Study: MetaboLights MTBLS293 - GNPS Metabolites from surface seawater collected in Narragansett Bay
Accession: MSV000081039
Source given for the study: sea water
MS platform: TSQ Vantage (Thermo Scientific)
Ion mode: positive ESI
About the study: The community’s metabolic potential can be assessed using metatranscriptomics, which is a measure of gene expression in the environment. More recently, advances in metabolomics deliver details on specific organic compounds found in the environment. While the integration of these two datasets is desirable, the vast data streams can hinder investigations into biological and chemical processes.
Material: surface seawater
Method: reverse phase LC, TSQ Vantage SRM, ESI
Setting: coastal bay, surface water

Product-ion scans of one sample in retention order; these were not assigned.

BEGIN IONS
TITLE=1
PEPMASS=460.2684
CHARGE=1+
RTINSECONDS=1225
144.949 12
278.037 17
281.303 26
294.978 44
296.083 86
297.053 24
328.893 19
380.193 25
381.194 17
385.399 13
398.223 62
399.266 19
415.196 105
416.151 999
417.050 768
END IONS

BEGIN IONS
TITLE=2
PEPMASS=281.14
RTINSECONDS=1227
106.909 200
129.064 126
134.001 66
134.945 999
147.068 46
167.127 38
175.160 53
203.175 42
205.132 54
209.893 139
211.087 39
221.247 80
231.123 37
235.196 168
237.190 47
239.104 196
239.979 92
263.236 468
END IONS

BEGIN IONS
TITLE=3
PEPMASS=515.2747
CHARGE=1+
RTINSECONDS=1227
262.106 170
285.292 68
293.083 11
307.273 246
321.282 173
327.200 30
380.161 182
380.941 999
383.361 79
409.225 92
415.314 320
416.065 433
450.985 95
457.443 58
469.079 154
496.940 38
497.790 67
END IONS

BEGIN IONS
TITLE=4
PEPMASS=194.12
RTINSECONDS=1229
57.911 28
100.020 16
134.950 109
138.127 34
150.983 22
152.003 30
152.829 327
166.008 999
170.956 18
173.068 10
177.197 15
179.059 172
184.189 15
END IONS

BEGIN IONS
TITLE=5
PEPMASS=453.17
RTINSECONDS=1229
226.206 41
256.863 114
261.118 191
285.907 111
336.842 133
359.877 51
362.706 112
374.172 341
393.265 121
394.870 44
407.267 508
411.110 999
412.727 45
417.193 257
431.981 508
434.379 47
435.352 618
438.078 98
END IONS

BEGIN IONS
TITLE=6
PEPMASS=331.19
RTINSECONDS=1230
174.962 52
185.154 81
187.130 42
197.005 53
208.953 55
217.196 44
235.192 37
253.290 42
255.119 47
267.220 37
269.295 52
271.300 36
277.203 37
281.095 82
285.248 34
295.183 313
299.262 106
313.081 999
END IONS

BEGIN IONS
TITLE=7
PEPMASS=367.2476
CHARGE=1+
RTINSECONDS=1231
177.150 253
185.102 151
186.053 196
187.239 187
199.120 185
236.220 148
285.200 752
295.187 375
313.245 245
314.314 362
320.867 446
321.906 157
325.950 528
328.715 224
331.176 344
332.247 153
334.927 230
349.122 999
END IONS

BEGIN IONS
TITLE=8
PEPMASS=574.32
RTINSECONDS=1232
169.917 12
261.028 74
316.873 112
317.977 411
318.893 582
320.020 280
320.876 272
359.201 43
422.343 214
441.232 95
457.657 80
505.042 38
532.415 105
538.350 119
539.309 433
556.257 151
556.926 999
END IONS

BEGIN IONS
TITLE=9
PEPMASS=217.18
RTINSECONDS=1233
80.930 113
111.062 107
133.004 166
134.967 135
144.902 120
151.069 129
157.169 292
161.018 117
170.963 289
173.078 235
174.075 205
174.889 960
175.911 999
185.121 643
189.147 278
196.217 228
198.984 857
207.886 237
END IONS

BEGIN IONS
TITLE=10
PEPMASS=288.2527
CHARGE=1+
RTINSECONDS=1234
88.051 165
105.997 999
135.150 12
192.233 15
220.884 17
225.223 12
226.050 15
227.137 560
246.962 15
270.287 252
272.128 26
END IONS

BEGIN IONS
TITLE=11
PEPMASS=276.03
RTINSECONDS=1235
127.877 46
140.038 57
147.181 295
151.198 47
169.936 366
181.181 58
191.860 135
195.120 220
215.870 104
219.251 67
220.174 111
229.254 50
230.056 110
232.991 112
234.830 999
247.134 56
255.059 66
257.080 274
END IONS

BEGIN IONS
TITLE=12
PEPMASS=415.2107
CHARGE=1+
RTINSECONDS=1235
118.979 999
126.981 87
132.949 138
145.018 22
151.044 31
199.134 27
246.967 103
251.142 20
258.826 36
277.025 169
279.227 34
295.110 408
301.301 21
369.262 31
378.962 25
383.125 15
397.091 144
397.928 27
END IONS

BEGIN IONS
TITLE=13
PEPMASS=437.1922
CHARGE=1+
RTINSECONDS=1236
229.179 23
258.931 18
298.128 38
303.109 999
304.213 124
307.308 12
337.397 19
354.131 17
358.230 14
377.381 12
390.941 247
391.943 40
394.883 16
395.897 15
401.215 24
418.224 21
418.960 79
420.217 27
END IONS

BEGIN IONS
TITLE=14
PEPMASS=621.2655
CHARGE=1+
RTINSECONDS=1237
206.950 311
241.253 189
243.123 143
275.178 346
280.972 433
293.359 482
305.205 999
317.172 553
361.329 188
381.162 166
386.453 212
397.466 415
413.251 139
417.162 192
474.781 428
475.377 765
585.313 250
603.124 590
END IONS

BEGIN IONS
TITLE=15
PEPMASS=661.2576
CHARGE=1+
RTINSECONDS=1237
229.034 14
247.018 26
321.048 49
339.038 259
340.188 22
345.323 42
460.056 24
489.376 72
507.266 999
519.238 24
542.979 53
569.358 108
587.113 16
600.547 69
622.684 18
625.500 35
643.349 92
644.460 53
END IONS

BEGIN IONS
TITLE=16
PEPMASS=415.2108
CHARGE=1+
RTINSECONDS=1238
119.042 999
119.992 455
126.967 100
128.097 105
133.133 238
134.924 75
216.062 136
229.804 88
247.145 87
248.135 115
259.148 113
277.189 80
277.837 177
295.173 641
296.119 336
304.177 77
375.224 82
398.086 266
END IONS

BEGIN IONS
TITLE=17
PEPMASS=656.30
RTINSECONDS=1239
420.090 373
562.884 256
618.417 133
619.586 744
631.897 461
638.868 999
END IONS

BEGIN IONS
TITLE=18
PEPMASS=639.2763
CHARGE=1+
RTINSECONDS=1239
264.750 11
397.049 38
399.284 70
455.245 82
469.448 101
496.953 35
516.663 999
546.173 78
553.030 38
597.115 45
604.477 185
622.866 57
END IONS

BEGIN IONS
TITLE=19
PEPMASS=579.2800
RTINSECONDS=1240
291.952 20
321.179 41
341.027 84
353.232 999
396.157 45
414.405 33
433.184 47
442.803 91
464.826 44
467.323 42
511.583 85
515.173 38
543.299 102
561.013 345
561.539 21
END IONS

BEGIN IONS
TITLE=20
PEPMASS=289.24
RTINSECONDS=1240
88.966 80
105.967 999
106.919 363
145.017 169
166.816 32
199.175 49
220.885 309
227.222 902
228.122 495
233.002 41
239.012 38
243.300 73
247.173 112
247.779 205
260.177 59
270.251 118
271.192 563
280.941 109
END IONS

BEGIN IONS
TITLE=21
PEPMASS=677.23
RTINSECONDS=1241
219.965 236
275.105 342
287.118 999
292.941 329
334.062 180
355.233 388
369.010 193
423.164 407
447.347 151
455.284 178
523.239 790
539.491 141
585.223 409
586.135 204
621.285 127
621.951 129
634.150 298
641.021 366
END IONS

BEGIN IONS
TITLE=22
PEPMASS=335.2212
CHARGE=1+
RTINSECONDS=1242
204.957 277
223.014 227
225.067 146
226.263 138
228.971 320
253.282 230
267.007 185
271.036 205
280.961 258
283.218 136
289.148 206
293.914 110
299.264 759
312.689 288
317.038 999
317.830 187
320.215 109
321.032 146
END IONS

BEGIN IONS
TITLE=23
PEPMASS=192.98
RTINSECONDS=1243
97.013 12
117.125 11
118.968 111
133.020 22
136.871 16
147.105 24
151.046 26
151.894 999
164.103 15
169.937 36
171.996 111
174.126 46
175.039 56
176.036 35
177.978 13
192.980 12
END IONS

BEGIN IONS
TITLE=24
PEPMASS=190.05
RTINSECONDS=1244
80.990 25
82.948 11
115.966 18
133.846 67
145.044 69
147.115 26
148.079 81
148.946 999
157.971 13
161.900 46
167.012 38
168.871 291
172.034 123
173.064 82
END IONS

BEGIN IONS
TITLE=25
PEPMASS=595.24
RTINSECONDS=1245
247.011 164
265.048 791
295.345 706
335.288 66
357.291 172
369.274 999
370.368 213
382.920 85
397.119 100
458.823 73
512.686 114
519.527 76
535.224 158
548.762 105
551.587 130
553.648 108
557.874 74
559.145 124
END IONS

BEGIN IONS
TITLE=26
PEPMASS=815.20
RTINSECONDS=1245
356.304 360
428.500 29
580.136 999
680.815 251
693.162 193
701.301 121
742.787 151
767.014 199
768.539 195
END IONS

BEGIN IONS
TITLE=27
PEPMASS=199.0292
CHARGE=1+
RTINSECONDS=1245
68.900 560
78.994 287
80.912 478
82.999 907
85.989 197
92.967 411
94.945 480
96.975 999
99.953 332
106.907 447
110.981 338
113.989 290
120.984 382
124.959 201
128.133 278
157.948 408
163.170 242
181.022 320
END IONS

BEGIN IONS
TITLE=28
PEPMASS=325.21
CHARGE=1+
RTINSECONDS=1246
174.893 10
212.158 17
251.309 24
265.314 25
268.190 233
269.155 999
278.950 20
283.200 24
283.904 21
288.975 18
307.004 60
310.965 11
END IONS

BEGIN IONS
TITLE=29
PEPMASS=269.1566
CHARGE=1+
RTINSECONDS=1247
106.931 999
108.038 781
152.141 20
162.079 38
169.200 16
184.987 15
188.185 42
213.095 20
214.205 18
225.145 21
226.074 149
227.182 22
228.763 26
234.269 57
240.201 15
249.120 15
252.143 249
253.146 23
END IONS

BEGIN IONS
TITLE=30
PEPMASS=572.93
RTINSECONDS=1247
249.198 34
316.960 606
317.946 151
318.959 999
320.076 70
359.997 78
380.126 45
433.993 55
435.932 242
437.275 27
494.261 51
527.362 71
528.400 64
532.416 281
536.911 51
555.151 67
END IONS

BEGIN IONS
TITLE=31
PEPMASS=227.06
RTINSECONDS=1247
94.957 24
100.024 33
101.048 47
106.113 27
108.975 77
124.027 57
144.162 60
149.116 23
159.009 57
165.215 21
181.089 37
184.107 22
191.132 37
195.220 53
199.162 39
209.121 999
210.054 33
211.214 65
END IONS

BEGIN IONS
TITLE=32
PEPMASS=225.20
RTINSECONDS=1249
100.009 999
104.951 39
110.880 44
134.155 38
137.987 39
149.085 54
150.913 36
170.024 84
176.961 69
178.140 117
178.974 287
183.850 471
189.180 153
196.983 140
203.933 92
207.104 432
208.009 65
210.887 39
END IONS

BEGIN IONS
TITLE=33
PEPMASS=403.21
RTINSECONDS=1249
209.125 103
227.065 339
239.000 238
260.927 263
288.973 271
297.340 158
317.117 221
318.135 218
320.686 356
328.984 206
334.226 369
335.653 378
342.772 429
367.343 883
371.204 172
374.286 430
384.745 481
385.356 999
END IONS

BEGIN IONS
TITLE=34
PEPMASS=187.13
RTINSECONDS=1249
76.955 23
87.879 269
109.120 28
115.002 168
124.854 297
127.129 27
129.147 58
130.038 232
131.160 59
136.921 57
141.170 67
142.926 455
144.971 215
145.871 999
151.047 22
155.033 585
159.139 294
168.981 815
END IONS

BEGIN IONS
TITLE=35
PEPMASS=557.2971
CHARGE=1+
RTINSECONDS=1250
210.965 49
278.774 67
304.082 87
313.346 647
331.027 918
364.787 57
368.917 41
419.493 227
439.293 159
465.249 191
470.435 251
475.321 132
494.451 231
498.698 298
505.114 60
507.286 85
539.183 999
551.250 28
END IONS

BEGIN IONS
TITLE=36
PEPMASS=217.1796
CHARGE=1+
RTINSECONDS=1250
112.055 211
129.911 146
134.075 52
152.934 124
156.991 99
158.030 48
158.945 42
160.192 46
174.991 52
175.851 114
177.001 821
190.121 58
190.963 46
192.040 140
197.170 516
198.106 159
200.136 999
200.925 111
END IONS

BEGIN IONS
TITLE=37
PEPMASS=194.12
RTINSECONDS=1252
57.905 25
87.907 11
99.913 61
116.945 13
134.875 463
138.087 19
151.056 18
151.918 52
152.935 999
159.107 43
164.157 16
166.036 945
170.911 17
173.199 61
175.824 62
177.040 23
178.936 125
END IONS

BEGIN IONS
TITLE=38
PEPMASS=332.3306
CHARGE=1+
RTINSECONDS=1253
197.084 10
226.094 23
236.159 80
240.245 489
241.220 999
255.021 68
262.893 50
278.031 22
287.052 201
288.126 11
291.041 26
291.963 47
305.089 106
315.230 232
END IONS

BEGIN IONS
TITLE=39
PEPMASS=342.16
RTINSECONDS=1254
122.158 32
173.113 35
189.030 39
228.196 45
259.730 105
278.993 125
283.128 80
285.955 99
294.182 54
296.760 58
297.267 262
301.192 999
312.292 42
312.871 35
320.733 61
322.116 40
323.177 204
324.247 157
END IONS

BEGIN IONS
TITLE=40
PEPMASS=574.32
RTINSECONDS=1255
296.912 76
317.848 166
319.100 500
320.006 466
320.967 300
331.104 254
341.201 112
414.000 21
419.461 143
492.508 110
521.455 76
538.167 92
539.260 340
556.148 188
556.943 999
END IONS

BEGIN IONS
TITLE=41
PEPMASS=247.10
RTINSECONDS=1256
121.155 18
123.945 79
125.893 16
132.890 47
145.086 40
148.908 25
164.161 18
170.992 25
185.137 16
187.138 62
188.986 999
205.141 58
211.092 33
226.230 22
228.172 19
229.103 191
230.144 22
231.115 19
END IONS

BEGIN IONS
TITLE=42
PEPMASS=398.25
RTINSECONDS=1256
161.023 236
170.993 72
177.221 73
197.172 55
215.264 267
232.961 87
247.284 422
264.866 237
277.118 248
278.922 65
295.207 284
307.196 52
313.141 274
326.842 105
327.368 234
345.165 999
356.860 54
363.071 461
END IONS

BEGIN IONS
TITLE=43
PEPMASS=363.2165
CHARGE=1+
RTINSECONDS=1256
187.065 52
205.165 239
212.944 35
231.092 37
244.870 36
246.987 263
251.073 47
262.745 38
277.208 64
280.175 44
294.919 207
302.994 124
313.246 339
317.258 110
322.352 69
327.245 251
331.072 160
345.154 999
END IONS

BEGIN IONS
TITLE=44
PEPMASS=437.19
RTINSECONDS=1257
225.079 51
239.194 34
303.084 502
303.917 13
306.873 20
331.171 140
332.936 137
357.100 82
369.381 32
376.660 99
379.371 40
390.931 999
392.143 325
396.098 57
407.827 70
418.212 130
419.354 421
END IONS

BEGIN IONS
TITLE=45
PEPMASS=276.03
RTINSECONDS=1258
159.133 108
169.194 226
169.940 175
171.122 162
174.044 162
175.133 118
183.144 104
193.118 162
197.125 130
201.163 171
215.076 305
229.118 221
230.126 176
234.773 880
239.241 315
240.205 164
257.146 999
258.238 386
END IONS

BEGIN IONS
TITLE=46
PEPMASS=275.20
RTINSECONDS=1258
119.117 88
142.980 90
147.118 135
151.034 284
159.084 59
161.179 89
167.843 90
169.082 100
171.058 136
173.063 236
183.016 172
197.072 116
210.991 191
215.024 284
229.188 256
233.257 120
239.115 450
257.221 999
END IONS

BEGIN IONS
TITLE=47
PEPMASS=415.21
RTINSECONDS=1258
118.960 999
127.026 151
132.941 91
135.116 41
184.985 60
215.261 56
216.973 56
247.278 177
276.845 64
289.039 33
295.053 255
299.277 39
302.023 44
307.213 171
377.098 77
379.034 58
397.055 292
398.239 48
END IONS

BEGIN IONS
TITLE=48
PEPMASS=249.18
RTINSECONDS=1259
106.901 103
136.990 287
173.225 74
175.191 985
176.000 72
189.158 65
190.901 150
192.933 999
200.094 92
202.941 72
204.240 85
206.891 115
208.091 119
213.105 66
221.129 79
230.858 876
232.234 170
234.173 58
END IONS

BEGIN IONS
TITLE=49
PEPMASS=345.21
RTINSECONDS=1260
128.876 88
143.013 59
246.935 62
249.248 55
262.807 105
264.022 94
272.332 55
277.120 81
285.094 81
289.306 77
295.189 327
304.156 60
309.163 94
313.163 81
325.039 53
326.313 286
327.284 999
331.001 53
END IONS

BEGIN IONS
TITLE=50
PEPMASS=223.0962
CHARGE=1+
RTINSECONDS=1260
92.938 55
141.120 12
162.983 19
165.057 301
167.176 15
176.963 193
177.946 999
180.086 13
182.823 628
195.169 27
203.244 10
204.963 15
206.086 28
207.037 11
208.950 22
213.918 11
END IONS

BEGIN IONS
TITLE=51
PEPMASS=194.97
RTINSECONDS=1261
57.915 25
89.022 34
109.986 28
132.896 52
135.079 276
135.966 37
138.048 66
148.929 84
150.868 18
153.012 31
153.806 801
159.027 19
165.989 619
167.063 999
177.077 62
178.060 41
178.962 113
180.195 20
END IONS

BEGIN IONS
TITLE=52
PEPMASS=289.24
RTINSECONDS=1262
106.869 85
145.082 314
159.001 119
165.061 112
167.041 112
177.155 86
189.145 94
215.215 193
221.005 312
229.228 120
231.224 156
244.966 274
247.815 501
257.197 160
271.155 999
272.133 130
273.979 170
277.904 211
END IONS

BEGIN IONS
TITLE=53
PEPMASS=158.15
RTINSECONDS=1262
56.957 28
83.913 17
87.895 13
100.135 28
101.992 999
107.002 60
111.925 29
112.910 12
115.964 115
116.977 339
138.162 20
140.029 78
END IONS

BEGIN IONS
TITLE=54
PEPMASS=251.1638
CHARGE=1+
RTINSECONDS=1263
139.050 58
139.898 47
175.783 11
193.212 16
195.056 833
195.984 999
210.916 30
215.962 34
225.227 26
231.143 22
234.096 34
END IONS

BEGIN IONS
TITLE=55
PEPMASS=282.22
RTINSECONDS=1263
100.087 143
109.031 37
133.981 999
156.080 40
164.947 39
170.167 137
182.139 119
210.122 82
211.244 335
212.208 139
222.253 59
238.242 109
239.237 49
240.003 95
240.963 79
247.248 204
264.220 168
270.250 56
END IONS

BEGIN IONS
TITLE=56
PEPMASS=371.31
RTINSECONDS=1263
110.912 234
128.906 957
146.950 999
160.990 255
190.893 168
221.064 103
240.990 892
242.922 134
245.721 93
259.088 735
296.366 91
299.275 67
302.678 167
311.101 257
313.365 146
327.086 128
339.072 217
353.260 472
END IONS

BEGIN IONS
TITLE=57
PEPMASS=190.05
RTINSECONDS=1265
56.948 28
130.122 16
132.944 24
142.883 39
144.933 82
147.885 95
148.859 999
150.133 33
157.207 52
157.855 111
162.055 146
168.915 541
171.032 102
172.102 123
173.128 18
END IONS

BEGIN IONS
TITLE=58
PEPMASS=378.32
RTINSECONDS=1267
132.065 264
145.012 999
211.108 223
216.948 822
279.090 224
280.218 367
286.259 221
289.000 709
295.191 256
297.243 501
316.218 235
320.199 165
328.262 160
333.313 184
336.884 381
346.898 184
359.939 463
361.166 969
END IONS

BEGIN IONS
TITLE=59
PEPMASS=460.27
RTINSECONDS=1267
134.953 38
215.112 61
281.196 35
293.366 35
327.400 124
347.203 77
362.672 117
371.367 34
379.367 33
381.082 79
386.915 69
403.122 44
415.067 999
417.415 93
418.717 303
419.375 36
423.982 68
442.203 144
END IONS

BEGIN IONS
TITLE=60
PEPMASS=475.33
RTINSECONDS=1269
237.982 335
254.888 150
277.249 164
296.831 146
338.997 144
349.373 161
372.948 126
374.278 127
394.245 470
396.240 186
398.069 125
403.159 323
428.693 271
434.014 344
437.214 227
457.146 999
457.874 157
458.500 136
END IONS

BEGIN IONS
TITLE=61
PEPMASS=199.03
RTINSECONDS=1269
68.999 396
71.975 178
81.053 494
82.982 999
86.067 199
92.970 384
95.070 360
96.991 872
99.982 252
106.930 523
108.979 201
110.983 337
113.962 223
121.048 392
128.164 243
138.982 168
157.998 388
181.161 329
END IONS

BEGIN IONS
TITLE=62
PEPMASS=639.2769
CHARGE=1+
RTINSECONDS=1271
527.029 107
542.584 178
580.297 119
594.075 999
609.583 27
621.558 107
END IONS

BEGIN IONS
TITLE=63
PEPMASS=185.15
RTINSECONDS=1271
94.887 10
101.951 11
108.889 25
111.112 15
129.120 21
139.117 71
140.896 92
143.006 25
143.832 356
149.109 129
162.114 12
163.956 48
167.096 999
170.181 14
176.113 15
END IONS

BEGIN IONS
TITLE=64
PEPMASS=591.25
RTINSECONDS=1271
260.135 418
293.973 485
354.962 162
379.241 494
391.141 449
397.101 411
425.787 140
430.919 189
454.848 460
527.283 418
538.585 416
545.511 248
550.239 386
555.161 502
563.988 396
572.716 999
573.321 200
581.694 157
END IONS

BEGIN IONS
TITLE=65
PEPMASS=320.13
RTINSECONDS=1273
150.046 120
196.922 612
225.160 244
241.126 140
243.213 178
252.199 270
261.056 607
263.314 406
263.876 118
265.034 230
274.275 143
276.201 349
278.948 981
281.949 163
292.306 999
300.721 153
302.161 251
303.155 478
END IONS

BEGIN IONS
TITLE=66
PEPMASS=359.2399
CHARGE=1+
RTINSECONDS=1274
113.154 6
133.026 5
155.135 10
239.031 23
241.243 5
269.144 10
276.248 26
277.046 11
301.114 8
304.968 8
316.375 8
317.086 9
318.135 13
323.044 13
324.128 13
328.325 9
341.240 116
359.245 999
END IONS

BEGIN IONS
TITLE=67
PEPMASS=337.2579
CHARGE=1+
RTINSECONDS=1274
122.976 100
159.111 84
161.033 104
172.094 106
175.045 425
188.841 105
193.165 92
230.975 249
240.117 119
253.199 135
255.296 65
276.118 96
292.316 126
295.163 76
296.198 254
301.336 204
319.101 999
319.840 358
END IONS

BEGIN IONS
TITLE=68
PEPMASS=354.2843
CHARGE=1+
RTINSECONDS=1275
102.916 667
103.852 251
171.060 16
174.036 16
174.948 999
175.942 644
207.159 20
212.234 22
285.188 21
287.154 16
295.138 41
301.256 18
313.132 79
313.723 101
320.076 34
332.111 26
337.011 229
337.878 190
END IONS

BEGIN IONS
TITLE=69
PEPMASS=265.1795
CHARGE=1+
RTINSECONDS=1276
95.012 25
99.939 40
128.905 18
134.976 337
151.058 22
163.149 30
183.155 42
185.015 203
189.182 20
191.010 731
209.044 999
215.179 53
219.170 128
221.223 18
222.035 36
223.836 24
229.031 75
247.137 338
END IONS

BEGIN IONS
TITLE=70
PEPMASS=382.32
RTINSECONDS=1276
119.079 103
175.204 72
213.265 91
233.888 109
236.035 95
266.869 52
301.080 80
301.800 87
303.249 193
314.083 96
336.136 99
337.220 139
341.018 999
346.175 74
346.935 225
354.159 130
363.969 140
365.172 88
END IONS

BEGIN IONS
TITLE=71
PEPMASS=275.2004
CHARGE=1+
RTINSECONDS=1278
104.995 80
133.097 99
147.099 125
159.036 385
161.035 94
169.002 130
173.143 999
175.183 80
183.051 94
187.114 129
191.098 144
192.992 80
197.051 153
211.134 102
215.075 106
229.233 370
239.095 868
257.104 704
END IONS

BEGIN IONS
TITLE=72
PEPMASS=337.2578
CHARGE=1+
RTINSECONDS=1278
109.072 298
161.124 287
175.087 297
176.225 367
214.166 275
233.243 200
238.254 206
256.176 129
259.061 268
274.181 252
279.225 477
292.242 314
293.032 133
303.225 520
314.902 129
318.205 155
320.074 999
321.254 827
END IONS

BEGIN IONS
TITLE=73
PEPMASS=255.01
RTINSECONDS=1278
79.077 38
87.877 999
108.873 112
123.012 71
126.899 34
130.028 79
149.131 46
167.174 47
172.117 47
195.091 57
197.128 140
199.159 81
211.214 82
213.260 131
226.266 42
227.036 61
236.163 139
237.066 348
END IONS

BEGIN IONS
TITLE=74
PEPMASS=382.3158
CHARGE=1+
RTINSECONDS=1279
175.146 247
253.244 118
256.903 129
261.307 111
271.049 155
277.150 320
281.335 87
283.319 131
288.282 94
323.698 420
327.288 761
329.176 133
336.816 242
339.115 112
341.868 363
347.182 112
354.259 172
365.161 999
END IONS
